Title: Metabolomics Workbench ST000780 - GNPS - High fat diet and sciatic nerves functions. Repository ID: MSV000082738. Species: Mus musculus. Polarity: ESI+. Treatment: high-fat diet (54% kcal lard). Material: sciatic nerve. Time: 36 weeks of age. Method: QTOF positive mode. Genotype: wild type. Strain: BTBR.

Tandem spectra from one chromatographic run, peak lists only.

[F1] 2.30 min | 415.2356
295.1947:100%  355.2170:25%  313.2061:11%

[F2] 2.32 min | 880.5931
531.2729:100%  548.3017:32%  880.5911:13%  350.3275:6%  397.2012:5%  333.3030:4%  119.0848:4%  151.0967:4%  411.1823:3%  263.1247:2%

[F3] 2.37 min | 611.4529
295.1947:100%  551.4354:82%  491.2310:13%  355.2188:12%  313.2065:12%  281.1795:5%  490.2234:4%  551.2352:3%  551.1252:3%  195.0377:3%  489.2208:3%  356.0714:3%  569.4418:2%  232.9800:2%  483.2859:2%  417.2161:2%

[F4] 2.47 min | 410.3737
149.0230:100%  410.3718:47%  393.2267:30%  59.0618:21%  167.0322:12%  261.1488:8%  279.1625:7%  115.0765:6%  336.1891:5%  393.3147:4%  328.2358:4%  113.1318:4%  71.0867:3%  321.2168:3%  57.0727:3%  217.0156:2%

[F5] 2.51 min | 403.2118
403.2125:100%  343.2009:17%  321.2151:8%  313.0132:2%  276.1982:2%  321.1847:1%  284.2681:1%  263.1799:1%  248.1588:1%  210.1452:1%  249.1586:1%

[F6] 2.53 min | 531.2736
531.2711:100%  119.0858:45%  472.3045:25%  133.0656:11%  471.3014:8%  337.2356:6%  263.1271:5%  307.1292:5%  397.2103:5%  279.1225:4%  411.1750:4%  279.9496:3%  397.1962:3%  117.0677:3%  161.0173:3%  119.1144:2%  111.0563:2%  307.1174:2%

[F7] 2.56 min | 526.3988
184.0738:100%  508.3684:66%  185.0752:40%  465.2331:38%  186.0781:34%  104.1075:25%  327.2027:19%  341.3091:13%  105.1087:9%  133.0847:5%  524.7188:5%  86.0976:5%  124.9995:5%  524.3691:5%  167.9807:4%

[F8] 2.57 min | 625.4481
625.4422:100%  565.2519:29%  526.3848:13%  563.3138:9%  525.3600:9%  503.1598:6%  505.3137:6%  343.2072:6%  371.2253:4%  104.1074:3%  237.0809:3%  437.3057:3%  521.2738:3%  478.2264:2%  431.3936:2%  343.1904:2%  430.3726:2%  566.2323:1%

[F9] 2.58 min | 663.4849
321.2083:100%  603.4639:95%  339.2231:18%  381.2422:13%  663.4937:10%  320.1926:5%  381.2207:4%  349.2946:3%  546.3323:3%  522.3186:3%

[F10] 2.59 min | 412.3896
412.3884:100%  59.0622:68%  218.0217:45%  100.1127:40%  376.3171:28%  293.0023:24%  232.9857:23%  352.0437:22%  217.0147:19%  353.2627:13%  217.0281:8%  250.9895:6%  376.3001:6%  395.2434:5%  83.0882:4%  294.0054:3%  292.0172:3%  151.0269:3%

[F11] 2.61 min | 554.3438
369.3359:100%  554.3425:92%  355.0709:82%  371.1013:78%  536.3307:35%  223.0637:30%  281.0520:28%  266.9999:24%  494.1744:15%  420.1913:14%  207.0326:13%  341.0199:10%  429.0837:9%  449.3076:9%  155.0089:8%  449.2885:7%  106.0497:6%  433.1760:6%

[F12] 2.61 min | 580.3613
520.2719:100%  459.2174:73%  580.3577:67%  395.3532:46%  477.2285:15%  562.3525:13%  475.3226:9%  519.2385:8%  408.3493:6%  439.3463:5%  323.2257:5%  136.9344:5%  519.2767:4%  403.1821:3%  303.3081:3%  538.2730:3%  155.0107:2%  464.2590:2%

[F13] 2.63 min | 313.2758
313.2754:100%  91.0558:38%  149.0231:32%  296.2072:13%  119.0871:8%  205.0869:8%  59.0638:6%  263.2422:4%  95.0852:3%  57.0738:3%  71.0878:3%  281.2498:2%  257.2520:2%  57.0366:2%  57.0706:2%  171.1217:2%  67.0539:1%  65.0452:1%

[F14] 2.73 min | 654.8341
637.3030:100%  581.2418:68%  638.3083:46%  525.1788:20%  582.2463:18%  337.0241:8%  393.0861:7%  469.1172:4%  526.1831:4%

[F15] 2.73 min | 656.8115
639.3107:100%  583.2463:45%  637.3027:26%  581.2429:12%  640.3125:12%  582.2453:11%  527.1882:11%  656.8073:6%  638.3080:5%  526.1833:5%  525.1794:4%  654.3277:3%  337.0215:2%  338.0235:2%

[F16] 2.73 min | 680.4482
332.2886:100%  331.2843:77%  515.3961:75%  314.2788:70%  333.2904:65%  350.2595:61%  313.2744:57%  349.3144:52%  184.0737:44%  348.3102:40%  315.2849:35%  350.3184:28%  240.2391:13%  239.2364:11%  387.2423:10%  241.2405:8%  231.1459:6%  495.4080:5%

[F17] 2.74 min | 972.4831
637.3051:100%  654.3309:25%  581.2418:16%  972.4817:16%  525.1788:3%  638.3066:2%

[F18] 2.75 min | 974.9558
637.3040:100%  659.2872:74%  974.9583:48%  581.2440:19%  654.3281:16%  639.3074:10%  638.3066:7%  644.3193:5%  638.3287:4%  656.3298:3%  643.3127:3%  582.2432:3%  640.3176:2%  337.2892:2%  966.4524:2%  641.3074:2%

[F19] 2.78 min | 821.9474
659.2849:100%  637.3030:78%  656.8092:19%  654.3303:18%  581.2415:16%  821.9422:11%  660.2881:5%  638.3028:4%  648.2930:3%  525.1714:2%

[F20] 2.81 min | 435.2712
353.2673:100%  435.2701:30%  375.2480:24%  104.9937:12%  301.2108:6%  400.3293:3%

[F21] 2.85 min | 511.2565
451.2340:100%  377.1952:18%  213.0028:6%  395.2140:3%  353.2734:3%  184.0769:2%  390.9721:2%

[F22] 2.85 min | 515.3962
350.2583:100%  515.3987:84%  387.2462:26%  295.1926:24%  455.2284:11%  353.2599:8%  409.2178:7%  223.0537:7%  369.2394:7%  339.2151:6%  321.2085:5%  231.1412:5%  313.2085:5%  313.2776:4%  184.9902:4%  455.2970:4%  231.1584:4%  361.1993:3%

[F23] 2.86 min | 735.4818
735.4860:100%  699.5064:31%  625.4726:21%  295.1943:19%  607.4556:16%  369.2328:11%  387.2401:9%  405.2061:8%  313.2741:3%  662.4198:2%  405.3339:2%  239.2453:2%  313.1998:2%  551.4493:2%  353.2616:1%  331.2954:1%  588.3902:1%  195.0364:1%

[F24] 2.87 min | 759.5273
429.2516:100%  759.5278:87%  699.5081:35%  295.1942:31%  369.2307:12%  625.4718:10%  607.4617:8%  387.2425:6%  313.2055:4%

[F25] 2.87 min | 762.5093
762.5073:100%  432.2280:64%  295.1949:23%  700.5114:22%  369.2320:7%  626.4746:6%  699.5121:5%  431.2607:5%  608.4621:5%  313.2088:3%  432.2666:3%  184.0750:3%  702.5093:2%  387.2395:2%  430.2606:2%  429.2559:2%  625.4581:2%  461.2753:2%

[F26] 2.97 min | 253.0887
195.0360:100%  116.9683:74%  59.0628:42%  253.0896:11%  134.9786:7%  152.9899:3%  114.9529:3%  88.9378:3%

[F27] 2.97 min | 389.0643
195.0362:100%  116.9684:29%  371.0553:19%  389.0646:6%  134.9783:5%  152.9902:2%

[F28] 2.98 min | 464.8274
133.0882:100%

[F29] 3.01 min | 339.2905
339.2905:100%  158.9963:18%  219.0149:18%  98.9770:8%  69.0727:8%  279.0501:7%  309.3216:6%  219.0521:5%  159.0381:5%  95.0889:5%  256.9787:4%  322.1574:4%  55.0576:4%  265.2515:4%  114.9596:4%  109.1066:4%  83.0874:3%  195.0365:3%

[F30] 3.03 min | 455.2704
321.2103:100%  455.2663:58%  395.2431:20%  335.2231:6%  339.2215:5%  232.9863:3%  397.3235:2%
